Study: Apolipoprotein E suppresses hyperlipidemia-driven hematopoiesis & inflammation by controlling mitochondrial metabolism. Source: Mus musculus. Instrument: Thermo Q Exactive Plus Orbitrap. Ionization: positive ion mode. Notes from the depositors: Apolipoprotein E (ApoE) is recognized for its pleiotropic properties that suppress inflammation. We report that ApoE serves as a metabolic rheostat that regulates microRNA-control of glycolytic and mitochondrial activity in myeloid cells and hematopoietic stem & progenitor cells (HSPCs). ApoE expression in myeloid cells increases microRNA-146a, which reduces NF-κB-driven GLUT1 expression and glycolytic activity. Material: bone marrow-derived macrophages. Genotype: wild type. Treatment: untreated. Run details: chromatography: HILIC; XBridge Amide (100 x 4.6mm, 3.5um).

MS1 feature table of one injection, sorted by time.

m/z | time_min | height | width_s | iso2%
248.1491 | 4.45 | 2.1e5 | 37 | -
128.0705 | 4.45 | 1.8e5 | 52 | -
241.1791 | 4.45 | 1.7e5 | 53 | -
259.1650 | 4.45 | 1.7e5 | 34 | -
255.0628 | 4.45 | 1.6e5 | 41 | -
151.1028 | 4.45 | 1.3e5 | 34 | -
292.1753 | 4.45 | 1.3e5 | 46 | -
115.0866 | 4.45 | 1.3e5 | 63 | -
239.1648 | 4.45 | 1.0e5 | 39 | -
278.1595 | 4.45 | 1.0e5 | 36 | -
148.0967 | 4.45 | 1.0e5 | 37 | -
257.1381 | 4.45 | 1.0e5 | 44 | -
262.1281 | 4.45 | 9.6e4 | 34 | -
172.1330 | 4.45 | 9.5e4 | 47 | -
296.1699 | 4.45 | 9.3e4 | 46 | -
199.0963 | 4.45 | 8.4e4 | 25 | -
142.0862 | 4.45 | 8.4e4 | 42 | -
231.1588 | 4.45 | 8.3e4 | 34 | -
209.1032 | 4.45 | 8.3e4 | 22 | -
333.2015 | 4.45 | 8.0e4 | 47 | -
119.0855 | 4.45 | 7.6e4 | 36 | -
109.0760 | 4.45 | 7.2e4 | 58 | -
285.1690 | 4.45 | 7.0e4 | 41 | -
248.1127 | 4.45 | 7.0e4 | 12 | -
324.1468 | 4.45 | 6.9e4 | 39 | -
271.1902 | 4.45 | 6.6e4 | 12 | -
283.1899 | 4.45 | 6.5e4 | 17 | -
176.0917 | 4.45 | 5.9e4 | 24 | -
170.1175 | 4.45 | 5.9e4 | 27 | -
244.1906 | 4.47 | 1.4e6 | 41 | -
172.0967 | 4.47 | 6.6e5 | 42 | -
337.1419 | 4.47 | 4.5e5 | 41 | -
226.1800 | 4.47 | 4.4e5 | 41 | -
260.1855 | 4.47 | 4.2e5 | 47 | -
175.1076 | 4.47 | 3.1e5 | 44 | -
233.9146 | 4.47 | 2.9e5 | 39 | -
267.1451 | 4.47 | 2.8e5 | 37 | -
141.9128 | 4.47 | 2.7e5 | 58 | -
239.0679 | 4.47 | 2.5e5 | 32 | -
234.1334 | 4.47 | 2.5e5 | 37 | -
